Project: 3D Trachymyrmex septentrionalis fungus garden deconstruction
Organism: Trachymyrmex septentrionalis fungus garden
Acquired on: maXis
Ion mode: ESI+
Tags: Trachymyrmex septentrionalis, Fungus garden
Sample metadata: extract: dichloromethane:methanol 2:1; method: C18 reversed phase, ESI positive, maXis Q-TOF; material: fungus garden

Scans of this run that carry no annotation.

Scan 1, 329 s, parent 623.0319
m/z (Th) | 623.0323 | 540.0060 | 477.9904 | 558.0159 | 475.9931 | 393.9696 | 455.9866 | 413.9768 | 415.9712 | 541.0084 | 331.9542 | 283.0193 | 351.9602 | 289.9430 | 457.9842 | 478.9883 | 353.9556 | 287.9474
relative abundance | 100 | 96 | 40 | 34 | 21 | 18 | 17 | 15 | 13 | 13 | 11 | 8 | 8 | 6 | 5 | 5 | 5 | 4

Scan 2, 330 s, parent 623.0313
m/z (Th) | 540.0065 | 623.0326 | 477.9891 | 558.0172 | 475.9930 | 455.9880 | 393.9702 | 415.9720 | 413.9771 | 541.0082 | 331.9540 | 457.9839 | 351.9618 | 289.9438 | 353.9565 | 287.9500 | 291.9388 | 290.9305 | 559.0208 | 478.9874 | 318.2986 | 373.9645
relative abundance | 100 | 98 | 41 | 36 | 25 | 24 | 22 | 16 | 15 | 13 | 12 | 8 | 8 | 7 | 5 | 5 | 5 | 5 | 5 | 4 | 4 | 4

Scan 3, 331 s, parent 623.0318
m/z (Th) | 623.0303 | 540.0047 | 477.9884 | 558.0146 | 455.9873 | 475.9930 | 393.9699 | 415.9707 | 413.9765 | 541.0073 | 331.9530 | 318.2992 | 351.9594 | 289.9430 | 457.9805 | 287.9467 | 353.9529 | 373.9659 | 291.9378 | 478.9853
relative abundance | 100 | 98 | 38 | 34 | 21 | 20 | 19 | 14 | 13 | 11 | 11 | 9 | 8 | 6 | 5 | 5 | 5 | 4 | 4 | 4

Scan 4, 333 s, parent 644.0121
m/z (Th) | 331.1880 | 335.2191 | 332.1910 | 333.2006
relative abundance | 100 | 26 | 23 | 12

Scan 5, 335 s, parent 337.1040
m/z (Th) | 337.1040 | 335.2163 | 133.1009 | 109.1010 | 121.1054 | 202.1108 | 246.0837 | 119.0902 | 195.0946 | 245.1543 | 147.0552 | 324.2216 | 110.1063 | 223.1080 | 145.1089 | 204.1105 | 185.1055 | 139.0752 | 241.0509 | 127.0301 | 113.0496 | 189.0739
relative abundance | 100 | 42 | 7 | 6 | 6 | 5 | 5 | 5 | 5 | 5 | 5 | 5 | 4 | 4 | 4 | 4 | 4 | 4 | 4 | 3 | 3 | 3

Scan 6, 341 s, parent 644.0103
m/z (Th) | 333.2032 | 334.2065 | 335.2184 | 644.0098 | 336.2205 | 331.1858 | 186.1071 | 602.0214 | 361.1863 | 137.0981 | 230.0971 | 601.9464 | 335.2732 | 244.0846 | 276.1455 | 337.2502 | 126.0545 | 188.0969 | 308.1388 | 185.9794 | 337.1021 | 187.1155
relative abundance | 100 | 32 | 32 | 30 | 15 | 15 | 12 | 12 | 11 | 10 | 10 | 10 | 8 | 8 | 8 | 7 | 7 | 7 | 7 | 7 | 7 | 7

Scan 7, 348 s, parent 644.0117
m/z (Th) | 333.2056 | 203.0817 | 334.2101 | 644.0084 | 335.2277 | 331.1946 | 335.1974 | 332.1889 | 337.1934 | 157.0789 | 602.0370 | 332.3154 | 204.0775 | 317.1766 | 367.1772 | 272.0463 | 337.1105 | 610.3582 | 317.2173 | 377.2084 | 216.1184 | 334.0704
relative abundance | 100 | 51 | 23 | 21 | 21 | 17 | 13 | 12 | 11 | 10 | 10 | 9 | 9 | 8 | 8 | 7 | 7 | 7 | 7 | 7 | 6 | 6

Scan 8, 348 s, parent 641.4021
m/z (Th) | 333.2030 | 203.0812 | 331.1894 | 334.2093 | 602.0303 | 335.2452 | 186.1062 | 332.2975 | 187.1128 | 332.3314 | 184.0710 | 335.2090 | 329.1816 | 298.0805 | 533.3528 | 245.1126 | 253.0930 | 99.0018 | 366.0778 | 337.2764 | 522.3121 | 136.1237
relative abundance | 100 | 28 | 27 | 23 | 16 | 11 | 8 | 8 | 7 | 7 | 6 | 6 | 5 | 5 | 5 | 5 | 5 | 5 | 5 | 5 | 5 | 4

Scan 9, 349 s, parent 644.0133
m/z (Th) | 333.2052 | 335.2204 | 334.2060 | 203.0872 | 349.1955 | 331.1893 | 204.0854 | 602.0282 | 336.2175 | 331.1671 | 184.0739 | 349.1719 | 95.0855 | 220.1178 | 127.0362 | 333.1586 | 642.3983 | 331.1068 | 203.0033 | 235.1268 | 157.0754 | 202.1159
relative abundance | 100 | 38 | 26 | 18 | 12 | 11 | 9 | 9 | 8 | 8 | 7 | 7 | 7 | 7 | 6 | 6 | 6 | 6 | 5 | 5 | 5 | 5

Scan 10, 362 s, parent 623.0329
m/z (Th) | 540.0058 | 623.0331 | 477.9904 | 558.0173 | 393.9709 | 475.9940 | 455.9859 | 331.9540 | 415.9731 | 541.0085 | 413.9756 | 351.9587 | 457.9840 | 289.9432 | 287.9470 | 559.0163 | 353.9551 | 290.9287 | 329.9549 | 478.9885
relative abundance | 100 | 97 | 41 | 32 | 23 | 22 | 21 | 14 | 14 | 14 | 13 | 8 | 7 | 6 | 5 | 5 | 5 | 5 | 4 | 4

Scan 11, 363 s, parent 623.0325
m/z (Th) | 623.0374 | 540.0084 | 477.9918 | 558.0211 | 475.9968 | 393.9708 | 455.9885 | 415.9755 | 413.9778 | 541.0142 | 331.9572 | 351.9587 | 457.9856 | 289.9452 | 478.9869 | 395.9684 | 333.9546
relative abundance | 100 | 95 | 37 | 29 | 22 | 21 | 18 | 15 | 12 | 10 | 10 | 9 | 6 | 5 | 5 | 4 | 4

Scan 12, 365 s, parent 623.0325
m/z (Th) | 540.0092 | 623.0362 | 477.9927 | 558.0214 | 455.9901 | 475.9941 | 393.9722 | 413.9796 | 415.9721 | 541.0132 | 331.9533 | 351.9622 | 289.9436 | 353.9587 | 457.9821 | 559.0146 | 395.9663 | 478.9909 | 290.9253 | 287.9482 | 329.9577
relative abundance | 100 | 91 | 40 | 36 | 23 | 21 | 21 | 17 | 16 | 13 | 13 | 9 | 9 | 6 | 5 | 5 | 5 | 5 | 5 | 4 | 4

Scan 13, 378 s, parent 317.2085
m/z (Th) | 109.0785 | 260.0581 | 105.0687 | 149.1456 | 183.0165 | 191.1074 | 231.0787 | 101.0100 | 205.0965 | 149.0658 | 216.1039 | 186.0464 | 198.1812 | 123.0843 | 147.0861 | 177.0396 | 141.0655 | 245.1570 | 225.0527 | 272.0841
relative abundance | 100 | 96 | 76 | 72 | 71 | 68 | 67 | 66 | 66 | 61 | 59 | 58 | 58 | 54 | 54 | 54 | 52 | 52 | 51 | 51

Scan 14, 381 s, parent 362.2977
m/z (Th) | 340.3188 | 283.2619 | 302.1951 | 102.0935 | 341.3229 | 123.1165 | 202.1093 | 284.2633 | 303.2002 | 128.1079 | 203.1094 | 184.1307 | 300.2836 | 145.0504 | 124.1161 | 324.2087 | 323.1849 | 121.0980 | 163.0589 | 133.0897 | 284.1827 | 341.2414
relative abundance | 100 | 96 | 76 | 52 | 42 | 41 | 26 | 16 | 12 | 11 | 9 | 9 | 8 | 8 | 7 | 6 | 5 | 5 | 5 | 5 | 5 | 5

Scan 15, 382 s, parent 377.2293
m/z (Th) | 377.2270 | 313.1777 | 345.2027 | 202.1054 | 339.1906 | 197.1312 | 157.1033 | 330.1748 | 227.0244 | 289.1371 | 254.2016 | 237.1288 | 346.2076 | 236.1504 | 293.1841 | 195.1391 | 226.9954 | 252.1903 | 183.1152 | 232.0001 | 123.1142 | 343.2206
relative abundance | 100 | 44 | 28 | 14 | 11 | 9 | 9 | 5 | 5 | 5 | 4 | 4 | 4 | 4 | 4 | 4 | 4 | 4 | 4 | 4 | 4 | 4

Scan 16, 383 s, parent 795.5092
m/z (Th) | 795.5100 | 497.2869 | 498.2889 | 737.5137 | 499.3009 | 627.3183 | 371.2179 | 738.5089
relative abundance | 100 | 2 | 1 | 1 | 1 | 1 | 1 | 1

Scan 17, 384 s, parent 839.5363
m/z (Th) | 839.5347 | 133.0860 | 339.1900 | 773.4526 | 781.5325 | 671.3422 | 317.2122 | 134.0915 | 774.4567 | 384.2331 | 323.1704 | 354.2037 | 313.2220 | 199.1846 | 497.2934 | 175.1022 | 781.4774 | 216.0880
relative abundance | 100 | 2 | 2 | 1 | 1 | 1 | 1 | 1 | 1 | 1 | 1 | 1 | 1 | 1 | 1 | 1 | 1 | 1

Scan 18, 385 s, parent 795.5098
m/z (Th) | 795.5158 | 627.3231 | 737.5154 | 729.4483 | 730.4583 | 497.3023 | 498.2931 | 133.0903 | 475.3176 | 319.2389
relative abundance | 100 | 1 | 1 | 1 | 1 | 1 | 1 | 1 | 1 | 1

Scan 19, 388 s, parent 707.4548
m/z (Th) | 707.4578 | 317.2109 | 351.1823 | 211.1403 | 649.4626 | 264.0898 | 267.1176 | 437.2929 | 211.1176 | 209.1171 | 263.1266 | 281.1322 | 173.1177 | 310.3122 | 175.1128 | 471.1666 | 378.2515 | 563.4906 | 580.3148 | 103.0428 | 339.1837 | 168.0741
relative abundance | 100 | 6 | 5 | 5 | 5 | 5 | 4 | 4 | 4 | 4 | 4 | 4 | 4 | 4 | 4 | 3 | 3 | 3 | 3 | 3 | 3 | 3

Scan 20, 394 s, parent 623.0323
m/z (Th) | 623.0318 | 540.0063 | 477.9902 | 558.0162 | 475.9915 | 455.9879 | 393.9689 | 413.9761 | 541.0097 | 415.9740 | 331.9538 | 351.9599 | 289.9409 | 457.9829 | 353.9552 | 269.9385 | 478.9922 | 333.9476
relative abundance | 100 | 96 | 34 | 32 | 19 | 18 | 18 | 14 | 12 | 12 | 10 | 8 | 6 | 6 | 5 | 4 | 4 | 4

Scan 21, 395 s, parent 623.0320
m/z (Th) | 540.0053 | 623.0316 | 477.9886 | 558.0157 | 475.9925 | 393.9701 | 455.9862 | 413.9757 | 541.0085 | 415.9721 | 331.9532 | 351.9590 | 289.9428 | 457.9821 | 373.9620 | 291.9399 | 353.9566 | 395.9665 | 287.9480 | 559.0186 | 333.9491
relative abundance | 100 | 99 | 38 | 30 | 25 | 22 | 19 | 16 | 14 | 13 | 12 | 9 | 8 | 7 | 5 | 5 | 5 | 5 | 4 | 4 | 4

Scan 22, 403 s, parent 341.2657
m/z (Th) | 341.2671 | 283.2661 | 202.0993 | 325.3396 | 145.0554 | 258.1819 | 102.0919 | 183.1208 | 127.0399 | 284.2739 | 113.0565 | 196.1786 | 164.1554 | 147.0871 | 218.1388 | 296.3436 | 242.1396 | 247.0773 | 286.1894
relative abundance | 100 | 11 | 10 | 6 | 5 | 5 | 5 | 5 | 5 | 5 | 5 | 5 | 4 | 4 | 4 | 4 | 3 | 3 | 3

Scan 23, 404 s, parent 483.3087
m/z (Th) | 483.3047 | 163.0710 | 423.2472 | 437.3017 | 424.2467 | 283.1624 | 309.2243 | 201.0893 | 325.2110 | 340.3163 | 465.2888 | 451.2751 | 438.3034 | 255.1348 | 255.1723 | 449.2898 | 466.2968 | 260.0975 | 341.1658 | 147.0421 | 297.2151 | 452.2857
relative abundance | 100 | 63 | 44 | 29 | 15 | 12 | 11 | 11 | 10 | 10 | 9 | 9 | 8 | 8 | 7 | 7 | 6 | 6 | 6 | 6 | 6 | 6

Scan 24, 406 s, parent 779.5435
m/z (Th) | 483.3079 | 184.0745 | 484.3119 | 163.0737 | 319.2271 | 423.2469 | 437.2961 | 438.3095 | 485.3151 | 283.1673
relative abundance | 100 | 54 | 37 | 11 | 10 | 10 | 9 | 6 | 5 | 4

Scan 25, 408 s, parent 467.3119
m/z (Th) | 467.3095 | 465.2946 | 338.2192 | 339.2274 | 340.2267 | 323.1991 | 352.3898 | 367.3673 | 281.1882 | 295.1720 | 213.0916 | 449.3085 | 98.9791 | 311.2912 | 201.0115 | 366.3311 | 202.1107 | 341.2269 | 407.2398 | 203.1760 | 340.3067 | 296.1743
relative abundance | 100 | 80 | 43 | 26 | 16 | 14 | 9 | 8 | 8 | 7 | 7 | 7 | 6 | 6 | 6 | 6 | 6 | 6 | 6 | 5 | 5 | 5

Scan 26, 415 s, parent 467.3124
m/z (Th) | 467.3150 | 284.3308 | 366.3363 | 309.2798 | 465.2759 | 465.3040 | 449.3014 | 125.0998 | 185.1419 | 264.1242 | 113.0651 | 377.3094 | 185.1080 | 326.3055 | 191.1202 | 438.0950 | 102.0920 | 448.4215 | 352.2153 | 232.2156 | 239.1748 | 95.0826
relative abundance | 100 | 12 | 10 | 9 | 7 | 6 | 6 | 6 | 5 | 5 | 5 | 5 | 5 | 5 | 5 | 4 | 4 | 4 | 4 | 4 | 4 | 4

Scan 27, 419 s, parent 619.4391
m/z (Th) | 540.0057 | 619.4393 | 477.9900 | 558.0166 | 475.9932 | 455.9868 | 393.9701 | 413.9760 | 415.9734 | 331.9513 | 541.0095 | 351.9617 | 457.9831 | 329.9581 | 353.9578 | 559.0175
relative abundance | 100 | 78 | 36 | 33 | 21 | 20 | 18 | 14 | 13 | 8 | 8 | 8 | 4 | 4 | 4 | 4

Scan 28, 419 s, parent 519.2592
m/z (Th) | 519.2594 | 363.1729 | 307.1082 | 251.0488 | 364.1754 | 308.1101 | 252.0515 | 419.2314 | 253.0587 | 421.2302 | 365.1691 | 184.0728 | 251.1403 | 319.2232 | 484.1234 | 481.2789 | 352.2589 | 475.2955 | 133.0978 | 209.2105 | 245.1461 | 316.2061
relative abundance | 100 | 14 | 13 | 11 | 9 | 7 | 3 | 2 | 2 | 1 | 1 | 1 | 1 | 1 | 1 | 1 | 1 | 1 | 1 | 1 | 1 | 1

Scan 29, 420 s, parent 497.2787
m/z (Th) | 497.2768 | 441.2162 | 442.2209 | 385.1515 | 443.2188 | 386.1566 | 355.2219 | 98.9851 | 495.3050
relative abundance | 100 | 24 | 10 | 6 | 2 | 2 | 1 | 1 | 1

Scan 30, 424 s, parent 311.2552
m/z (Th) | 311.2539 | 277.2168 | 145.1003 | 122.1086 | 123.0476 | 123.1142 | 199.1203 | 206.1498 | 175.1158 | 167.1399 | 215.0936 | 127.0306 | 245.1514 | 267.1783 | 188.1227 | 217.1676 | 254.1447 | 153.0613 | 152.0663
relative abundance | 100 | 8 | 8 | 8 | 6 | 6 | 6 | 6 | 5 | 5 | 5 | 5 | 5 | 5 | 5 | 5 | 5 | 5 | 4

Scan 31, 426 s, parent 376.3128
m/z (Th) | 102.0937 | 368.3484 | 311.2927 | 302.1952 | 123.1172 | 369.3561 | 374.3015 | 312.2936 | 202.1094 | 376.3084 | 103.0933 | 184.1655 | 128.1077 | 195.1165 | 284.1830 | 124.1177 | 203.1113 | 303.2070 | 326.7715 | 251.1760 | 250.1647
relative abundance | 100 | 98 | 94 | 60 | 38 | 35 | 28 | 25 | 21 | 13 | 10 | 9 | 8 | 6 | 6 | 6 | 6 | 5 | 5 | 5 | 5

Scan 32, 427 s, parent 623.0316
m/z (Th) | 540.0056 | 623.0300 | 477.9886 | 558.0156 | 475.9934 | 455.9873 | 393.9698 | 413.9757 | 331.9528 | 415.9727 | 541.0091 | 351.9599 | 289.9439 | 353.9569 | 457.9845 | 290.9268 | 291.9413 | 287.9467 | 478.9874 | 269.9382 | 559.0179 | 373.9663
relative abundance | 100 | 83 | 43 | 32 | 22 | 22 | 22 | 16 | 14 | 14 | 12 | 10 | 9 | 6 | 6 | 6 | 5 | 5 | 5 | 5 | 4 | 4

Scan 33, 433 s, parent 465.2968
m/z (Th) | 465.2983 | 225.0435 | 328.3230 | 352.3812 | 137.1383 | 202.1086 | 133.1011 | 134.1059 | 314.2084 | 208.0960 | 314.1789 | 95.0934 | 186.1055 | 407.2491 | 158.1219 | 297.2300 | 391.9470 | 462.4045 | 139.0773 | 167.1435 | 237.1713 | 358.2763
relative abundance | 100 | 4 | 3 | 3 | 3 | 3 | 2 | 2 | 2 | 2 | 2 | 2 | 2 | 2 | 2 | 2 | 2 | 2 | 2 | 2 | 2 | 2

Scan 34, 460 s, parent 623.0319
m/z (Th) | 540.0062 | 623.0325 | 477.9888 | 558.0164 | 475.9936 | 455.9868 | 393.9693 | 413.9763 | 415.9728 | 331.9541 | 541.0069 | 351.9615 | 289.9429 | 457.9818 | 269.9370 | 290.9262 | 309.9502 | 291.9369 | 287.9474
relative abundance | 100 | 99 | 39 | 32 | 23 | 22 | 20 | 15 | 13 | 11 | 10 | 8 | 7 | 7 | 5 | 4 | 4 | 4 | 4

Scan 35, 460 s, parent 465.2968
m/z (Th) | 465.2954 | 423.2838 | 437.3041 | 463.2726 | 338.2209 | 123.0471 | 258.1689 | 357.2285 | 447.2828 | 339.2239 | 356.2342 | 379.1494 | 189.1078 | 421.2646 | 463.3344 | 396.1595 | 256.2942 | 215.2677 | 424.2815 | 450.3195 | 140.0701 | 143.1212
relative abundance | 100 | 5 | 4 | 3 | 3 | 3 | 2 | 2 | 2 | 2 | 2 | 1 | 1 | 1 | 1 | 1 | 1 | 1 | 1 | 1 | 1 | 1

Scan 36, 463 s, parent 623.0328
m/z (Th) | 623.0330 | 540.0058 | 477.9893 | 558.0167 | 393.9694 | 475.9949 | 455.9880 | 413.9768 | 415.9727 | 331.9535 | 541.0075 | 351.9604 | 457.9823 | 290.9262 | 353.9542 | 289.9416 | 269.9389 | 373.9629 | 291.9369 | 478.9888 | 559.0214
relative abundance | 100 | 98 | 40 | 35 | 20 | 17 | 17 | 15 | 12 | 11 | 11 | 7 | 6 | 5 | 5 | 5 | 5 | 5 | 4 | 4 | 4

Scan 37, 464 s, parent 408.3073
m/z (Th) | 173.0974 | 191.1074 | 175.1122 | 393.3127 | 145.1033 | 213.1279 | 147.1163 | 147.0828 | 178.1203 | 195.1164 | 251.1807 | 215.1434 | 123.1150 | 199.1499 | 227.1416 | 161.0966 | 241.1584 | 201.1240 | 267.1779 | 229.1591 | 250.1735 | 183.1125
relative abundance | 100 | 86 | 21 | 19 | 14 | 12 | 11 | 10 | 9 | 9 | 8 | 7 | 7 | 6 | 6 | 5 | 5 | 5 | 5 | 5 | 5 | 5

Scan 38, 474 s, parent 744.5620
m/z (Th) | 184.0747 | 601.5170 | 603.5417 | 561.4890 | 604.5457 | 602.5383 | 272.2596 | 274.2559 | 337.2704 | 293.2130 | 339.2876 | 275.2308 | 109.1048 | 605.5428 | 577.5206 | 159.1181 | 273.2651 | 265.2527 | 306.2778 | 308.2507 | 185.0802 | 546.4775
relative abundance | 100 | 17 | 13 | 11 | 10 | 8 | 8 | 8 | 7 | 7 | 7 | 7 | 6 | 6 | 6 | 6 | 6 | 6 | 6 | 6 | 5 | 5

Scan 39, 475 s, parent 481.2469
m/z (Th) | 481.2472 | 425.1946 | 355.2204 | 479.2833 | 256.3014 | 116.1063 | 425.8323 | 478.4964 | 126.0546 | 140.0773 | 99.0318 | 354.2618 | 191.1792 | 285.1695 | 389.2854 | 419.2908 | 102.0963 | 405.2129 | 214.0915 | 273.2631 | 420.2356 | 478.3226
relative abundance | 100 | 13 | 11 | 9 | 7 | 7 | 6 | 6 | 5 | 5 | 5 | 5 | 5 | 5 | 5 | 5 | 5 | 5 | 5 | 5 | 4 | 4

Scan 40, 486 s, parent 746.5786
m/z (Th) | 184.0743 | 603.5270 | 289.1170 | 604.5373 | 602.5128 | 601.5137 | 185.0750 | 294.2822 | 121.1012 | 277.2572 | 317.2072 | 605.5629 | 263.2403 | 276.2657 | 95.0913 | 744.4615 | 319.2088 | 282.2816 | 265.2586
relative abundance | 100 | 27 | 16 | 16 | 9 | 8 | 7 | 6 | 6 | 6 | 5 | 5 | 5 | 5 | 4 | 4 | 4 | 4 | 4

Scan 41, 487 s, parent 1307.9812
m/z (Th) | 451.3171 | 452.3210 | 469.3278 | 470.3301 | 879.6469 | 453.3229 | 880.6525
relative abundance | 100 | 30 | 24 | 6 | 5 | 5 | 4

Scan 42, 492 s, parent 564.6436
m/z (Th) | 564.6431 | 310.3168 | 282.2752 | 562.6259 | 198.0905 | 184.0744 | 284.3369 | 187.1001 | 391.2015 | 311.3083 | 405.2216 | 283.2840 | 283.1859 | 177.1010 | 199.1124 | 279.0955 | 505.3536 | 386.0446 | 281.2921 | 115.0382 | 438.2689 | 305.2265
relative abundance | 100 | 5 | 4 | 3 | 2 | 2 | 2 | 2 | 2 | 2 | 2 | 2 | 2 | 1 | 1 | 1 | 1 | 1 | 1 | 1 | 1 | 1

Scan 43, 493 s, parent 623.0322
m/z (Th) | 623.0341 | 540.0074 | 477.9898 | 558.0166 | 475.9936 | 393.9701 | 455.9886 | 413.9757 | 541.0103 | 415.9747 | 331.9535 | 620.7066 | 457.9840 | 351.9619 | 289.9426 | 353.9539 | 290.9275 | 395.9650 | 478.9902
relative abundance | 100 | 95 | 35 | 30 | 21 | 19 | 17 | 13 | 12 | 12 | 11 | 7 | 7 | 7 | 6 | 5 | 5 | 5 | 4

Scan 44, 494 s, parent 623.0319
m/z (Th) | 540.0075 | 623.0333 | 477.9901 | 558.0160 | 475.9946 | 393.9707 | 455.9867 | 413.9775 | 415.9732 | 541.0096 | 331.9546 | 351.9600 | 289.9430 | 620.7080 | 457.9828 | 478.9879 | 373.9629 | 269.9372 | 287.9484 | 291.9406 | 352.9456
relative abundance | 100 | 93 | 40 | 35 | 25 | 22 | 19 | 14 | 12 | 12 | 12 | 9 | 9 | 8 | 7 | 5 | 5 | 5 | 5 | 5 | 4

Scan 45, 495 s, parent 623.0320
m/z (Th) | 623.0322 | 540.0071 | 477.9878 | 558.0167 | 475.9938 | 393.9716 | 455.9883 | 413.9777 | 415.9727 | 541.0089 | 351.9592 | 620.7084 | 331.9562 | 289.9420 | 457.9822 | 373.9643 | 287.9497 | 353.9555 | 478.9917 | 333.9491 | 395.9687 | 352.9456
relative abundance | 100 | 97 | 39 | 35 | 25 | 21 | 19 | 16 | 14 | 12 | 11 | 11 | 10 | 8 | 7 | 6 | 5 | 5 | 5 | 4 | 4 | 4

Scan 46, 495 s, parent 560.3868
m/z (Th) | 403.2022 | 560.3910 | 347.1389 | 459.2666 | 404.2046 | 448.2709 | 515.3315 | 236.1279 | 291.0793 | 181.1194 | 460.2649 | 348.1425 | 446.2504 | 276.1247 | 500.3860 | 179.0715 | 336.1454 | 441.2555 | 405.2105 | 516.3268 | 181.0878 | 247.0912
relative abundance | 100 | 71 | 43 | 41 | 25 | 20 | 18 | 16 | 15 | 13 | 11 | 10 | 7 | 7 | 5 | 5 | 5 | 5 | 4 | 4 | 4 | 4

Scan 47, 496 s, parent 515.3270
m/z (Th) | 347.1410 | 403.2076 | 291.0806 | 283.2625 | 292.0800 | 404.2098 | 256.2674 | 348.1426 | 197.0345 | 513.3322 | 459.2677 | 475.3132 | 147.1124 | 274.2755 | 515.3234 | 215.0476 | 200.0580 | 513.5233 | 405.1800 | 405.2166 | 213.0750 | 513.4211
relative abundance | 100 | 84 | 24 | 15 | 12 | 11 | 11 | 10 | 9 | 9 | 9 | 9 | 8 | 8 | 8 | 8 | 8 | 7 | 7 | 7 | 7 | 6

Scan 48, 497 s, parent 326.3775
m/z (Th) | 326.3755 | 324.3237 | 284.3299 | 306.3152 | 285.3371 | 109.1069 | 107.0879 | 241.1634 | 116.0573 | 125.0205 | 178.0918 | 171.0998 | 135.1268 | 309.3079 | 282.2714 | 282.3203 | 133.1003 | 169.0036 | 137.1002 | 217.2013 | 229.1918 | 284.2805
relative abundance | 100 | 34 | 28 | 10 | 5 | 4 | 4 | 4 | 3 | 3 | 3 | 3 | 3 | 3 | 3 | 3 | 3 | 3 | 3 | 3 | 3 | 3

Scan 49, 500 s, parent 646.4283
m/z (Th) | 646.4301 | 280.1532 | 586.4003 | 216.1342 | 234.1498 | 474.2786 | 587.4107 | 262.1443 | 218.1507 | 244.1357 | 360.1437 | 235.1527 | 298.1668 | 414.2627 | 535.3051 | 534.3154 | 527.3854 | 189.1678 | 300.1236 | 472.2598 | 526.3742 | 302.1372
relative abundance | 100 | 37 | 30 | 18 | 17 | 15 | 15 | 15 | 14 | 12 | 10 | 10 | 9 | 9 | 7 | 7 | 6 | 5 | 5 | 5 | 5 | 5

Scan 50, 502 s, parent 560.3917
m/z (Th) | 560.3896 | 236.1290 | 500.3723 | 388.2444 | 448.2678 | 449.2709 | 307.1920 | 208.1349 | 254.1373 | 252.1239 | 276.1208 | 289.1798 | 501.3712 | 163.1110 | 389.2485 | 190.1176 | 218.1118 | 191.1059 | 502.3754 | 386.2326 | 255.1450 | 557.4549
relative abundance | 100 | 34 | 21 | 17 | 15 | 9 | 8 | 7 | 7 | 6 | 6 | 5 | 5 | 5 | 5 | 4 | 4 | 3 | 3 | 3 | 3 | 3

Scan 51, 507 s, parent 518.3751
m/z (Th) | 361.1922 | 417.2554 | 305.1299 | 362.1947 | 418.2600 | 473.3197 | 249.0685 | 306.1339
relative abundance | 100 | 32 | 31 | 22 | 9 | 9 | 7 | 4

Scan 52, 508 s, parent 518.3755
m/z (Th) | 361.1917 | 305.1295 | 417.2526 | 362.1966 | 418.2570 | 473.3216 | 249.0690 | 362.1593 | 306.1319
relative abundance | 100 | 37 | 37 | 25 | 13 | 13 | 10 | 5 | 4

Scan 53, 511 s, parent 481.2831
m/z (Th) | 481.2838 | 478.5192 | 479.3602 | 349.1824 | 161.1365 | 328.3578 | 373.1893 | 256.3067 | 348.1680 | 228.2664 | 284.3334 | 479.4544 | 283.2622 | 382.3894 | 466.4922 | 478.4486 | 293.1270 | 317.1336 | 243.1652 | 394.4101 | 237.1123 | 310.3416
relative abundance | 100 | 2 | 2 | 1 | 1 | 1 | 1 | 1 | 1 | 1 | 1 | 1 | 1 | 1 | 1 | 1 | 1 | 1 | 1 | 1 | 1 | 1

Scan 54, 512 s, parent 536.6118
m/z (Th) | 536.6118 | 377.1865 | 321.1244 | 433.2483 | 378.1916 | 265.0631 | 284.3307 | 434.2521 | 322.1294 | 534.5991 | 489.3104 | 490.3157 | 379.1930 | 282.2778
relative abundance | 100 | 21 | 10 | 7 | 7 | 4 | 3 | 3 | 2 | 2 | 2 | 1 | 1 | 1

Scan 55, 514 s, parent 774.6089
m/z (Th) | 184.0742 | 276.2686 | 294.2780 | 259.2416 | 300.2886 | 282.2777 | 594.5472 | 576.5337 | 277.2521 | 595.5493 | 558.5228 | 295.2793 | 577.5371 | 283.2809 | 247.2414 | 185.0781 | 312.2857 | 278.2591 | 301.2928 | 205.1937 | 260.2443 | 108.0827
relative abundance | 100 | 40 | 37 | 29 | 28 | 24 | 22 | 20 | 17 | 17 | 11 | 9 | 8 | 8 | 7 | 6 | 5 | 5 | 5 | 5 | 5 | 5

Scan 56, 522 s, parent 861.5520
m/z (Th) | 415.1746 | 471.2375 | 527.2999 | 472.2406 | 528.3036 | 416.1769 | 563.2290 | 283.0202 | 619.2914 | 581.2365 | 675.3547 | 731.4138 | 163.1127 | 219.1774 | 149.0616 | 564.2296 | 267.1258 | 583.3604 | 620.2891 | 861.5399 | 529.3130 | 637.3007
relative abundance | 100 | 97 | 80 | 32 | 28 | 27 | 22 | 17 | 16 | 14 | 13 | 11 | 10 | 9 | 9 | 9 | 7 | 6 | 6 | 5 | 5 | 5

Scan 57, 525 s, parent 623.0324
m/z (Th) | 623.0311 | 540.0054 | 477.9889 | 558.0177 | 475.9921 | 393.9702 | 620.7051 | 455.9869 | 413.9762 | 331.9547 | 415.9718 | 541.0102 | 351.9582 | 289.9419 | 457.9854 | 478.9854 | 353.9559 | 373.9657 | 559.0192
relative abundance | 100 | 99 | 37 | 32 | 23 | 22 | 19 | 19 | 14 | 13 | 12 | 12 | 9 | 8 | 6 | 5 | 4 | 4 | 4

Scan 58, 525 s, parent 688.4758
m/z (Th) | 688.4773 | 308.1491 | 628.4569 | 516.3292 | 686.4662 | 576.3524 | 262.1433 | 251.0923 | 629.4541 | 290.1402 | 244.1333 | 577.3502 | 234.1469 | 305.1721 | 309.1522 | 280.1503 | 216.1397 | 572.3945 | 433.2576 | 517.3295 | 288.1222 | 217.1227
relative abundance | 100 | 19 | 17 | 14 | 14 | 12 | 10 | 9 | 8 | 8 | 6 | 5 | 5 | 5 | 4 | 4 | 4 | 4 | 4 | 4 | 3 | 3

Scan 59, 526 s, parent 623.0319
m/z (Th) | 623.0320 | 540.0066 | 477.9877 | 558.0154 | 475.9930 | 393.9718 | 455.9871 | 415.9735 | 413.9757 | 620.7070 | 331.9525 | 541.0099 | 351.9602 | 289.9449 | 457.9822 | 478.9854 | 291.9395 | 287.9495 | 290.9271 | 559.0198 | 373.9623
relative abundance | 100 | 88 | 32 | 27 | 19 | 17 | 17 | 11 | 11 | 11 | 10 | 10 | 6 | 5 | 5 | 4 | 4 | 4 | 4 | 4 | 4

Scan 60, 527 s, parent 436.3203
m/z (Th) | 436.3202 | 433.3461 | 434.3542 | 163.1533 | 149.1342 | 380.2534 | 107.0767 | 211.1391 | 165.0961 | 203.1108 | 141.0956 | 323.2715 | 155.0874 | 255.1825 | 305.1772 | 180.1397 | 96.0786 | 103.0537 | 119.0678 | 121.0953 | 193.1184 | 383.3681
relative abundance | 100 | 8 | 7 | 6 | 6 | 6 | 5 | 5 | 4 | 4 | 4 | 4 | 3 | 3 | 3 | 3 | 3 | 3 | 3 | 3 | 3 | 3
